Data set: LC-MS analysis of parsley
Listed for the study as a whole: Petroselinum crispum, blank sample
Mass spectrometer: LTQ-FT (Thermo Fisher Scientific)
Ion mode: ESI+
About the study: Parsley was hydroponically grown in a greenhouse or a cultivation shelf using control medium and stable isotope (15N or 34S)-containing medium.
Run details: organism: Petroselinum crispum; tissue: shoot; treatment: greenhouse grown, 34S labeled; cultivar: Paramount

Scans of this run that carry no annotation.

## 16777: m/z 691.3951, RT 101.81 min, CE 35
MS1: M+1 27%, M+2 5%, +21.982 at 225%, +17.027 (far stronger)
[380.7763, 15] [436.9261, 14] [440.0845, 11] [453.4882, 36] [499.4161, 14] [603.5181, 22] [633.9016, 100] [655.5770, 46] [659.4312, 21] [672.5824, 21] [673.6614, 59]

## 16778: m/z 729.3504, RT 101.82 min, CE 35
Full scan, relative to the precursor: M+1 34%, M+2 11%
[265.0198, 7] [268.2293, 5] [286.7830, 6] [320.3760, 13] [345.3937, 8] [350.8038, 6] [440.4183, 12] [443.4436, 4] [453.4635, 56] [475.5631, 9] [478.2137, 10] [481.5053, 10] [503.4177, 14] [508.4758, 8] [517.2534, 18] [519.4065, 100] [521.2228, 9] [547.1122, 7] [553.4212, 13] [577.6989, 5] [605.1163, 12] [614.5334, 5] [622.5722, 6] [631.0972, 10] [631.8110, 4] [649.5067, 6] [655.4743, 11] [657.6364, 14] [659.4598, 7] [663.2275, 7] [672.3540, 9] [684.4638, 14] [695.0019, 9] [695.6152, 6] [712.9072, 26] [713.5960, 20]

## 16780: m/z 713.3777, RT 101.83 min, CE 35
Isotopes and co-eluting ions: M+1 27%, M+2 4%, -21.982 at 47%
[221.0471, 44] [253.1183, 49] [265.3085, 47] [451.3162, 100]

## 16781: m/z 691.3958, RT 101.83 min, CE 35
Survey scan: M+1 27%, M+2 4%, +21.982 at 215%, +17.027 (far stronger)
[281.1246, 23] [309.2490, 19] [321.3065, 33] [419.1252, 16] [447.4564, 22] [487.5822, 20] [518.6212, 34] [531.2000, 13] [575.1184, 42] [575.7648, 27] [577.3738, 64] [603.1461, 25] [615.6566, 15] [629.4852, 25] [631.4604, 15] [633.4909, 76] [634.7866, 15] [656.1533, 19] [664.0082, 11] [672.3411, 36] [673.5845, 100]

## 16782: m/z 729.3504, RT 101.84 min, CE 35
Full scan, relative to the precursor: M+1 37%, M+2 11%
[223.2242, 27] [282.2566, 13] [286.6860, 9] [291.1708, 9] [335.2614, 13] [410.1613, 13] [426.9725, 12] [431.4832, 13] [453.4028, 78] [493.8174, 9] [499.3394, 14] [513.2776, 19] [519.4594, 58] [520.9568, 100] [531.7817, 32] [581.4830, 36] [583.7448, 23] [601.5856, 14] [619.5029, 23] [631.4513, 28] [642.5804, 15] [644.8382, 25] [657.8394, 12] [672.6987, 26] [685.3639, 10] [699.0766, 15] [700.5803, 11] [701.6318, 27] [712.6000, 38] [713.3544, 21] [714.5818, 19]

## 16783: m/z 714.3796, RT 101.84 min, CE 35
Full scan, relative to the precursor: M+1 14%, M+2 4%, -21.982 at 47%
[713.4305, 100] [714.4146, 20]

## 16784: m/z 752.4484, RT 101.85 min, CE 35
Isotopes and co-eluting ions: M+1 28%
[221.0962, 52] [235.1118, 38] [244.0048, 6] [251.0045, 100] [261.1454, 16] [262.9769, 53] [265.0489, 40] [278.9401, 33] [307.0279, 21] [309.2697, 11] [322.9566, 42] [335.0202, 10] [338.9185, 13] [367.2069, 25] [380.1726, 19] [382.6895, 11] [410.9463, 8] [431.3116, 6] [458.4565, 10] [473.3338, 9] [483.1911, 8] [491.0051, 11] [555.4152, 8] [583.7728, 9] [585.0038, 7] [587.6265, 22] [588.5817, 10] [603.9793, 13] [619.2255, 12] [634.6894, 12] [645.3110, 6] [651.5823, 8] [655.5111, 6] [664.6743, 12] [691.3942, 8] [694.2581, 9]

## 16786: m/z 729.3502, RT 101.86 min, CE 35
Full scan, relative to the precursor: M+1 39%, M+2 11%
[209.2369, 4] [219.1554, 8] [221.0370, 27] [243.1677, 6] [276.2386, 12] [307.3120, 6] [381.0511, 8] [418.8062, 6] [419.4752, 7] [451.3888, 7] [453.4254, 69] [455.0125, 10] [463.4042, 13] [475.3062, 12] [477.2980, 12] [514.1052, 9] [517.4359, 18] [519.3807, 100] [521.5436, 10] [539.3386, 6] [573.7071, 20] [591.3115, 10] [600.4450, 27] [611.3598, 10] [630.6110, 28] [639.6058, 6] [641.7969, 8] [642.4135, 12] [656.2032, 18] [659.7186, 17] [663.5536, 14] [671.1080, 17] [681.4217, 20] [684.6019, 15] [687.6882, 6] [713.3077, 86]

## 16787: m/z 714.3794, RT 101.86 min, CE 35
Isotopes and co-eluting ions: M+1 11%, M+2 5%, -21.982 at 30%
[713.4354, 100] [714.4403, 20]

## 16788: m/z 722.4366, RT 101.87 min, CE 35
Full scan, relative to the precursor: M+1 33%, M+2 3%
[207.0194, 18] [218.9731, 18] [221.1073, 68] [235.0227, 42] [251.1213, 100] [263.0934, 50] [264.9246, 27] [278.8288, 23] [295.0972, 7] [307.2381, 11] [308.8449, 16] [323.1193, 11] [339.1187, 7] [350.6761, 8] [367.3895, 6] [376.7909, 6] [442.2452, 5] [491.3711, 4] [633.6082, 4] [646.6783, 6] [662.5804, 9] [663.6350, 4] [686.7405, 6] [704.4236, 17]

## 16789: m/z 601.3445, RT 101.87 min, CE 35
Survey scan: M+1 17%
[189.0847, 16] [292.3197, 37] [293.2157, 14] [335.3683, 26] [385.2429, 25] [411.0284, 33] [419.4386, 13] [427.4120, 21] [431.3521, 19] [443.3685, 30] [445.3151, 10] [488.3702, 15] [541.9965, 17] [543.0760, 11] [545.6001, 19] [547.3714, 13] [557.1225, 9] [558.6646, 31] [565.3666, 84] [583.3781, 100]

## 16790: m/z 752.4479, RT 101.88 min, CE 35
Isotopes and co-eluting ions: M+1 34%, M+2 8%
[221.0113, 27] [235.0792, 52] [251.0077, 100] [263.1521, 49] [278.8688, 35] [295.0615, 16] [323.0929, 15] [367.2006, 41] [384.3726, 14] [394.9211, 15] [410.6767, 8] [411.3933, 10] [429.3653, 8] [473.1666, 30] [481.3972, 11] [491.4669, 14] [516.2830, 16] [548.3796, 21] [587.6768, 38] [588.5931, 19] [591.1566, 18] [635.6724, 15] [644.8847, 17] [669.3299, 12] [674.0557, 17] [676.8535, 18] [678.1839, 15] [684.6663, 12] [692.3214, 19] [693.0748, 9] [694.5161, 23] [697.3555, 15] [703.6783, 8] [717.2737, 9] [733.5401, 13] [735.8700, 11]

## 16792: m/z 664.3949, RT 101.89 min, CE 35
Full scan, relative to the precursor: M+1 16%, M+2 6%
[206.9341, 74] [219.1167, 60] [234.9602, 69] [251.0536, 90] [263.2086, 50] [265.0670, 27] [278.8896, 32] [292.9585, 29] [294.7411, 32] [304.8915, 17] [307.1967, 12] [309.0137, 43] [322.9334, 12] [351.1508, 18] [366.7519, 29] [405.7648, 26] [412.1738, 10] [422.9523, 16] [439.1154, 14] [467.1176, 17] [477.2672, 18] [530.0264, 45] [551.7298, 54] [552.3800, 26] [568.6631, 19] [600.5190, 14] [604.5365, 22] [605.6058, 15] [607.8125, 82] [608.6176, 34] [623.1031, 10] [645.5847, 100] [646.5663, 91] [648.0680, 10]

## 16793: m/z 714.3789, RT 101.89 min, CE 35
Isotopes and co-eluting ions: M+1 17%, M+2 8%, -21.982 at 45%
[713.4861, 100] [714.4138, 19]

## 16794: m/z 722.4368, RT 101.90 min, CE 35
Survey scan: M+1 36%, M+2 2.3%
[207.0117, 11] [218.9446, 53] [221.0690, 69] [235.0316, 35] [251.1352, 100] [263.0810, 89] [265.0155, 18] [278.8468, 25] [291.3205, 11] [295.0591, 21] [305.1801, 13] [307.0261, 8] [309.2387, 15] [323.2012, 21] [351.0255, 9] [366.9482, 11] [379.3246, 7] [402.0781, 7] [464.4206, 7] [475.3408, 6] [523.2811, 9] [526.5465, 16] [532.4472, 7] [554.4788, 7] [568.5526, 7] [575.9101, 11] [590.3768, 9] [619.5709, 7] [620.6271, 7] [634.5005, 7] [659.7397, 18] [662.6407, 9] [663.4559, 10] [689.3755, 8] [703.3887, 18] [704.4036, 39]

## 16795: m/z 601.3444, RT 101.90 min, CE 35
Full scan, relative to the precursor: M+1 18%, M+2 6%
[201.1191, 21] [239.2477, 8] [245.1338, 14] [247.0260, 13] [277.0348, 16] [282.9204, 12] [291.3643, 9] [293.3408, 11] [301.1964, 7] [309.2122, 5] [313.3119, 15] [329.4092, 11] [349.2045, 6] [410.9805, 42] [418.1578, 23] [419.9430, 6] [469.4716, 20] [471.4492, 7] [490.3488, 9] [495.9547, 15] [501.2189, 5] [521.6110, 12] [527.3903, 5] [539.1738, 11] [543.3337, 28] [545.5637, 28] [555.4918, 42] [556.3601, 7] [558.2079, 15] [565.1633, 13] [573.7908, 11] [583.6459, 100] [586.5122, 6]

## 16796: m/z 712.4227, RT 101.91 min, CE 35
[207.0856, 14] [208.0136, 15] [209.1118, 33] [210.0398, 18] [219.1525, 26] [220.1118, 24] [221.0173, 32] [222.0977, 31] [223.1587, 36] [224.0678, 12] [234.9752, 42] [236.0323, 44] [237.1226, 19] [238.1760, 15] [251.0463, 40] [252.0220, 60] [252.9735, 100] [254.1302, 53] [263.0930, 31] [264.1578, 37] [265.0597, 62] [266.0415, 19] [266.9647, 19] [279.0197, 35] [280.0876, 51] [281.1613, 13] [297.1034, 24] [309.9574, 13] [322.7933, 19] [323.8227, 21] [325.0303, 22] [366.8827, 16] [367.9986, 16] [368.9662, 18] [451.2556, 39] [604.1743, 23]

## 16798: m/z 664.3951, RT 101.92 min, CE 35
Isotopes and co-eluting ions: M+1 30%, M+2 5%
[191.0794, 51] [205.0753, 4] [207.0858, 60] [218.9402, 65] [221.1301, 34] [235.0316, 78] [237.1263, 9] [251.1254, 100] [263.0844, 95] [265.0231, 17] [279.0214, 45] [295.0189, 36] [306.9561, 13] [309.0552, 5] [321.0797, 6] [322.9733, 48] [324.9677, 4] [350.9557, 8] [364.9564, 9] [367.0591, 23] [368.6648, 5] [385.1000, 9] [394.8566, 6] [412.9337, 5] [556.1572, 6] [556.9077, 16] [607.1841, 5]

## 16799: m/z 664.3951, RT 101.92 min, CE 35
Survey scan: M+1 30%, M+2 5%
[191.0761, 43] [191.9936, 4] [207.0803, 51] [208.1734, 7] [218.8765, 57] [220.0481, 10] [221.0773, 29] [222.0881, 6] [234.9074, 84] [236.0500, 8] [237.0330, 6] [250.9726, 100] [252.1592, 12] [262.9487, 80] [264.1588, 13] [265.0961, 9] [279.0006, 39] [294.9289, 31] [295.9852, 5] [306.8214, 18] [321.1371, 7] [322.9097, 57] [324.0765, 6] [350.7624, 19] [366.9997, 27] [368.8008, 4] [385.2933, 6] [394.8485, 6] [555.9200, 6] [556.8976, 26]

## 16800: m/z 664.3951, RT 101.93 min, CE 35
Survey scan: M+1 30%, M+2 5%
[218.9574, 13] [220.1646, 9] [233.1549, 7] [235.1670, 22] [237.1505, 14] [247.0524, 9] [250.9747, 12] [253.0611, 16] [264.0779, 18] [265.2241, 54] [266.9197, 8] [279.0162, 14] [279.7919, 15] [299.8796, 9] [308.3761, 23] [311.1390, 8] [324.7584, 15] [350.9650, 21] [351.8500, 70] [367.0966, 34] [367.9718, 48] [371.0169, 22] [384.0415, 7] [462.2355, 9] [534.8754, 12] [557.9333, 14] [561.3306, 19] [578.0771, 9] [606.3596, 17] [608.5667, 10] [620.3816, 18] [648.7343, 100]

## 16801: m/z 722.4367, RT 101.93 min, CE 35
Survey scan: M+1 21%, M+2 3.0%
[210.9080, 14] [221.1575, 29] [263.1180, 39] [295.1260, 25] [426.4300, 17] [428.3931, 17] [433.1909, 27] [447.4402, 14] [460.2316, 21] [463.1120, 20] [470.1346, 13] [485.3275, 34] [487.2609, 37] [493.3361, 42] [497.3629, 43] [532.2435, 55] [561.6287, 12] [563.3611, 20] [589.8786, 27] [604.5219, 34] [623.5580, 17] [632.7322, 27] [663.5749, 25] [664.4763, 23] [675.9114, 19] [678.2332, 36] [685.2143, 59] [690.2397, 39] [703.7881, 100] [704.4859, 38]

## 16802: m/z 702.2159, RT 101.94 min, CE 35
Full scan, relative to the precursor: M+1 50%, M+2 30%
[390.4732, 11] [429.3262, 10] [433.1538, 15] [447.2490, 24] [513.6177, 11] [517.2175, 21] [529.3720, 8] [543.6871, 14] [561.7756, 15] [566.5264, 9] [657.6659, 18] [671.8589, 11] [684.5389, 100]

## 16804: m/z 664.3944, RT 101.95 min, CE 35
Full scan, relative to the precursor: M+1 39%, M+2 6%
[191.0360, 47] [202.9225, 4] [207.0735, 58] [219.0987, 59] [221.0200, 36] [234.9867, 67] [237.0912, 10] [251.0783, 100] [263.1086, 88] [265.0116, 12] [279.0746, 28] [280.9591, 4] [294.9320, 27] [306.9733, 29] [309.0203, 8] [321.1848, 9] [322.9476, 47] [339.1242, 4] [350.8171, 18] [364.8928, 4] [367.0682, 26] [394.7418, 6] [556.5529, 14] [557.1650, 5]

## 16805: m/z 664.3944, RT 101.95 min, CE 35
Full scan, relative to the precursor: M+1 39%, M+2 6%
[191.0860, 48] [207.0054, 56] [208.0193, 6] [218.9701, 62] [220.0375, 8] [221.0777, 29] [222.0437, 7] [234.9837, 86] [235.9026, 10] [237.1677, 9] [251.0507, 100] [252.0959, 12] [262.9922, 86] [264.0518, 15] [265.0820, 11] [278.8805, 46] [279.9399, 6] [295.0046, 40] [306.9473, 21] [309.1593, 10] [321.1397, 8] [322.9728, 68] [323.9942, 6] [350.8286, 19] [365.0724, 11] [367.0037, 27] [383.0414, 5] [394.7875, 9] [412.9939, 4] [556.8377, 25]

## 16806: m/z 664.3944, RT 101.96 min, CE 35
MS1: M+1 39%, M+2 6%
[191.0163, 73] [192.1370, 24] [193.0368, 17] [207.0356, 36] [208.0807, 15] [209.1148, 39] [218.9187, 57] [219.9451, 54] [220.9833, 68] [222.0544, 17] [223.0642, 40] [234.9353, 100] [236.0099, 26] [236.9725, 65] [251.0756, 82] [251.9941, 71] [253.1001, 83] [262.8875, 80] [264.0792, 42] [265.0558, 82] [278.9626, 48] [280.0957, 22] [281.0640, 18] [295.1286, 16] [295.9836, 17] [296.9293, 12] [308.1256, 12] [309.1100, 20] [322.9925, 70] [323.9863, 31] [325.0577, 26] [367.2172, 25] [368.1805, 15] [558.0278, 20] [558.9821, 14] [648.5085, 13]

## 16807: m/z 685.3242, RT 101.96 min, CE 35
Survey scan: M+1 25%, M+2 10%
[211.0673, 22] [265.1710, 28] [342.0078, 21] [345.2691, 51] [354.3876, 51] [369.3757, 30] [378.1509, 33] [397.4730, 39] [439.1041, 50] [469.1554, 33] [479.3229, 29] [482.8842, 33] [485.1053, 22] [495.3778, 21] [507.3418, 35] [531.5670, 27] [532.8576, 19] [536.5930, 23] [543.6945, 37] [574.6674, 23] [576.3378, 43] [581.3698, 38] [583.6631, 59] [603.3303, 25] [610.7209, 21] [611.4529, 35] [614.0478, 26] [620.7200, 20] [621.5508, 44] [629.2571, 22] [635.5153, 35] [639.3057, 28] [648.7880, 42] [666.3878, 32] [667.5201, 100] [668.8017, 70]

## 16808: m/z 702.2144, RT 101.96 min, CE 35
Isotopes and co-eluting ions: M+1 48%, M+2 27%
[250.7349, 9] [267.1981, 8] [286.1104, 7] [293.3192, 13] [314.9811, 8] [327.1010, 7] [333.2428, 8] [353.1784, 9] [378.3460, 12] [391.7231, 9] [399.1854, 8] [405.4126, 9] [447.0327, 10] [451.0632, 7] [463.4445, 7] [475.0177, 27] [481.8962, 9] [519.5203, 13] [526.6197, 10] [559.9854, 8] [570.3893, 12] [571.5707, 7] [585.8687, 15] [604.6765, 16] [609.7097, 7] [613.1578, 31] [626.2494, 7] [639.5461, 9] [643.3572, 16] [645.3552, 16] [648.3291, 17] [657.5267, 14] [658.3238, 6] [683.6154, 100] [684.4787, 23] [685.5141, 9]

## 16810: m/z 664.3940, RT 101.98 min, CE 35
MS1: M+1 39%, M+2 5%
[191.0128, 53] [207.0774, 59] [208.0963, 8] [219.0009, 51] [220.0206, 9] [221.0015, 24] [234.9034, 92] [235.9496, 6] [237.0648, 9] [251.0516, 100] [252.0883, 10] [263.0635, 79] [264.0759, 9] [265.0698, 13] [278.9650, 39] [279.9624, 4] [294.8495, 34] [306.9741, 20] [309.1569, 5] [320.9498, 6] [322.8705, 59] [323.9826, 6] [338.9006, 5] [350.8379, 10] [365.1179, 7] [366.9694, 25] [385.2214, 7] [394.8876, 5] [412.8605, 4] [466.8813, 5] [556.9045, 28]

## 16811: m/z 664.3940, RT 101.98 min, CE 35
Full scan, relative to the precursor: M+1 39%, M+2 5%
[190.9124, 38] [192.0634, 22] [206.9453, 46] [208.0234, 21] [209.0458, 17] [219.0453, 51] [219.9970, 37] [220.9948, 39] [222.0486, 23] [234.8767, 100] [235.9467, 34] [237.0558, 22] [251.0803, 85] [252.0804, 71] [253.1164, 25] [263.0670, 63] [263.9931, 54] [265.0426, 39] [265.9820, 10] [278.8355, 45] [279.9561, 26] [294.8304, 20] [295.8587, 24] [306.8448, 13] [307.8909, 19] [309.0131, 9] [322.3424, 10] [322.9636, 34] [323.9124, 33] [324.9314, 10] [351.7985, 19] [366.9978, 22] [368.0827, 14] [394.7103, 9] [557.3965, 21] [558.1166, 16]

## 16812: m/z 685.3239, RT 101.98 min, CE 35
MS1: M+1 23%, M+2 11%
[254.0800, 44] [345.0757, 19] [349.0823, 100] [351.2093, 56] [369.2903, 39] [375.2939, 21] [394.3616, 37] [397.2244, 86] [409.1394, 37] [415.5051, 28] [423.5164, 32] [429.3717, 37] [461.2260, 34] [495.4008, 26] [501.7563, 26] [521.6047, 37] [547.2906, 26] [570.3082, 19] [575.3973, 34] [582.6057, 32] [587.6817, 30] [589.3450, 41] [621.7370, 47] [623.8231, 53] [625.3192, 36] [635.2363, 37] [636.9673, 30] [640.8154, 50] [649.4944, 28] [665.9843, 50]

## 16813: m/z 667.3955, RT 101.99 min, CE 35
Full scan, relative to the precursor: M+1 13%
[190.9761, 63] [192.0762, 20] [193.0720, 26] [207.0645, 40] [208.0017, 25] [209.0959, 45] [210.1801, 18] [219.0195, 36] [219.9791, 58] [221.0472, 60] [222.0751, 25] [223.0119, 32] [234.9700, 90] [236.0581, 50] [236.9777, 55] [251.1082, 55] [252.0454, 52] [253.0493, 100] [254.0714, 25] [263.0317, 50] [264.0637, 68] [265.0385, 71] [266.0424, 36] [278.9025, 36] [280.0255, 32] [280.9921, 19] [297.0456, 28] [309.0290, 31] [311.1496, 23] [322.9403, 64] [324.1047, 38] [325.0795, 30] [351.0494, 19] [352.1408, 20] [367.0318, 31] [368.0486, 24]

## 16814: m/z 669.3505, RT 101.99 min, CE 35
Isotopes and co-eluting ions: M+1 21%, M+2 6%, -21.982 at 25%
[221.0898, 25] [253.1776, 30] [265.1812, 29] [407.3210, 100] [567.3588, 28]

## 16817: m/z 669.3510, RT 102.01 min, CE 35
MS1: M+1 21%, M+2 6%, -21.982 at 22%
[237.0395, 47] [253.0702, 44] [323.8864, 46] [407.3195, 100]

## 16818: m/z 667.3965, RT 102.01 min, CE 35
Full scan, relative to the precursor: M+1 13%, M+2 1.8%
[191.0793, 37] [192.0247, 25] [193.0071, 28] [207.0393, 27] [208.0467, 24] [209.0262, 45] [218.9928, 36] [219.9618, 34] [221.0629, 57] [222.0957, 23] [223.0583, 39] [224.1048, 19] [234.9341, 95] [236.0634, 37] [236.9730, 25] [250.9638, 52] [252.0555, 50] [253.0489, 100] [254.1682, 34] [262.9546, 34] [264.0921, 45] [265.1103, 71] [266.0312, 26] [266.9569, 23] [278.9454, 48] [280.0916, 22] [281.1209, 20] [294.9059, 20] [296.9747, 26] [323.1272, 49] [324.0746, 21] [325.0004, 24] [366.7101, 31] [367.7626, 27] [368.8584, 23] [558.5921, 21]

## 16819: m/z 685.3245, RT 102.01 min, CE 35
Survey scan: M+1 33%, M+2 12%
[291.1840, 100] [438.2204, 30] [453.8589, 48] [467.1539, 47] [485.4391, 43] [493.7018, 37] [499.4213, 48] [534.4194, 85] [535.6693, 49] [545.5991, 66] [555.5822, 22] [570.8614, 25] [588.7104, 32] [597.2219, 27] [598.7822, 30] [623.9357, 45] [639.3427, 51] [644.3425, 51] [667.4557, 27] [668.5745, 83]

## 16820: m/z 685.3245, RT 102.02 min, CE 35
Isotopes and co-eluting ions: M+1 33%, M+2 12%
[265.2844, 28] [287.2935, 22] [342.1262, 18] [394.2319, 23] [401.4409, 8] [467.2230, 15] [477.0264, 9] [480.4243, 14] [495.0562, 13] [504.4063, 25] [531.1777, 20] [537.3095, 30] [553.2761, 12] [583.7360, 22] [595.4365, 16] [599.4097, 15] [621.0922, 40] [629.5807, 20] [641.5143, 31] [651.6650, 19] [658.3760, 14] [668.4692, 21] [669.4810, 100]

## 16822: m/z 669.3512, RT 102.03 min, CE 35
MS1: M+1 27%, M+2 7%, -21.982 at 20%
[236.9247, 69] [253.0365, 86] [263.0986, 63] [368.7365, 52] [407.3590, 100] [650.6218, 50]

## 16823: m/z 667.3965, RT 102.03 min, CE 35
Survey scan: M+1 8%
[191.0761, 56] [192.0067, 25] [192.9982, 41] [207.0336, 59] [208.1749, 40] [208.9849, 37] [219.0726, 60] [220.0215, 28] [221.0997, 75] [222.2118, 46] [234.9347, 100] [235.9760, 79] [237.0544, 44] [251.0070, 66] [252.0132, 69] [253.0130, 90] [253.9909, 40] [263.0374, 58] [264.0952, 73] [264.9966, 96] [265.9942, 75] [266.9209, 20] [278.8798, 33] [279.8776, 21] [280.9355, 26] [294.7426, 19] [296.0674, 29] [297.0422, 29] [311.2718, 44] [323.0440, 63] [324.0254, 44] [324.9082, 32] [367.0798, 29] [367.9830, 24] [558.9165, 30] [559.8810, 26]

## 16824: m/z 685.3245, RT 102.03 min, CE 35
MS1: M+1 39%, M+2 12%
[199.0210, 45] [362.9893, 74] [468.7787, 53] [523.6206, 39] [558.4399, 84] [578.3535, 73] [585.3820, 36] [597.6725, 45] [624.7835, 24] [626.5156, 27] [641.2040, 47] [643.6696, 39] [667.2136, 100] [668.0837, 33] [668.8314, 96]

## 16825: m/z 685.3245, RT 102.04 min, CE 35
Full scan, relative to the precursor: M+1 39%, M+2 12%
[237.0454, 31] [265.0290, 42] [287.1325, 38] [321.0982, 23] [343.2327, 25] [348.2551, 28] [353.4109, 43] [374.4109, 60] [391.2591, 19] [411.1389, 23] [415.4091, 23] [424.1736, 30] [457.2372, 16] [477.1702, 47] [509.2006, 49] [537.8087, 32] [556.4748, 48] [563.3674, 34] [570.9816, 27] [575.5861, 69] [595.5749, 68] [618.3704, 44] [626.0276, 44] [627.3748, 99] [628.8411, 57] [668.4277, 72] [669.5112, 100]
